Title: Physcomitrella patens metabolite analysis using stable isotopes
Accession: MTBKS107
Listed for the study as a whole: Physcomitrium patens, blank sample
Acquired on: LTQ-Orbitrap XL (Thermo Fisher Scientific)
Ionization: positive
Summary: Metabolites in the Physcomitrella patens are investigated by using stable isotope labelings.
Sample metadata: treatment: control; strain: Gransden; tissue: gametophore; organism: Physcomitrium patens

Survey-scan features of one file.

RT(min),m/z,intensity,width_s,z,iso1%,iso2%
40.73,516.296,1.9e5,11,1,30,4
40.77,446.254,1.4e6,21,1,28,4
40.77,460.270,1.3e6,21,1,29,3
40.77,102.092,2.0e5,9,-,-,-
40.88,358.368,2.3e5,15,1,21,-
40.93,544.340,6.5e5,15,1,31,4
40.97,928.599,3.2e5,178,1,49,17
40.97,271.242,2.2e5,16,1,21,-
40.97,102.091,1.9e5,26,-,-,-
41.10,520.340,2.6e5,16,1,30,3
41.89,454.293,6.0e5,14,1,23,1
42.03,583.415,3.3e5,17,1,43,9
42.12,223.064,3.2e5,17,1,5,8
42.12,297.083,2.8e5,20,1,20,13
42.45,213.149,2.1e5,14,1,11,-
43.23,621.271,5.9e5,78,1,37,7
43.23,886.516,2.0e5,13,1,49,13
43.67,496.339,1.3e6,18,1,27,3
43.89,468.441,2.6e5,16,1,29,4
44.44,613.483,3.8e5,58,1,45,9
44.44,775.536,2.6e5,58,1,45,11
44.58,954.615,5.6e5,61,1,57,18
44.76,650.439,3.2e5,39,1,38,6
45.64,888.532,2.0e5,14,1,49,13
45.78,327.272,2.1e5,610,-,-,-
47.24,338.342,1.6e6,56,1,24,3
47.24,1004.632,4.9e5,40,1,61,20
48.44,818.579,3.5e5,60,1,52,13
48.49,724.464,5.3e5,11,1,43,9
48.49,623.287,4.3e5,31,1,39,7
48.49,689.427,3.4e5,11,1,43,9
48.49,527.374,2.6e5,11,1,35,5
49.14,764.531,2.4e6,34,1,49,13
49.26,585.452,1.0e6,31,1,39,8
49.26,747.505,3.4e5,31,1,45,11
49.67,639.499,3.7e5,36,1,46,10
49.71,980.631,1.0e6,39,1,60,20
49.76,801.552,2.3e5,30,-,-,-
49.76,589.483,2.2e5,45,1,42,7
49.94,768.563,8.7e5,48,1,48,11
50.08,750.480,7.1e5,17,1,46,11
50.08,715.442,4.0e5,14,1,46,11
50.08,553.389,2.6e5,25,1,37,6
50.47,726.480,4.1e5,14,1,41,10
50.61,748.464,5.2e5,32,1,46,11
50.61,731.437,2.7e5,23,1,43,10
50.85,930.616,1.1e6,32,1,55,17
51.09,724.464,4.9e5,26,1,43,9
51.09,707.437,2.2e5,14,1,45,10
51.23,924.271,2.0e5,58,1,86,62
51.81,998.293,2.4e5,154,1,93,76
52.06,956.632,7.6e5,32,1,56,19
52.41,607.297,7.2e6,22,1,42,-
52.41,844.600,9.3e5,24,1,56,15
52.41,850.259,4.3e5,32,1,80,-
52.41,1213.589,3.8e5,19,1,79,33
52.57,852.258,2.2e5,32,-,-,-
52.78,1006.657,4.9e5,29,1,58,22
54.01,766.554,1.0e6,32,1,48,13
54.01,780.570,1.9e5,32,1,46,11
54.50,982.662,4.1e5,37,1,61,20
54.71,926.599,3.3e5,25,1,53,17
55.27,820.606,3.4e5,27,1,53,13
55.47,1012.319,2.1e5,128,1,92,75
55.66,842.590,4.1e5,24,1,53,15
56.47,792.572,2.1e5,21,1,48,11
56.75,694.506,9.5e5,28,1,49,10
56.75,978.631,2.2e5,14,1,55,17
56.75,1356.965,2.2e5,14,1,91,41
56.75,680.490,2.1e5,32,1,43,9
56.79,764.549,2.9e5,28,1,43,-
56.79,750.533,2.1e5,28,1,46,-
56.84,708.522,2.5e5,36,-,-,-
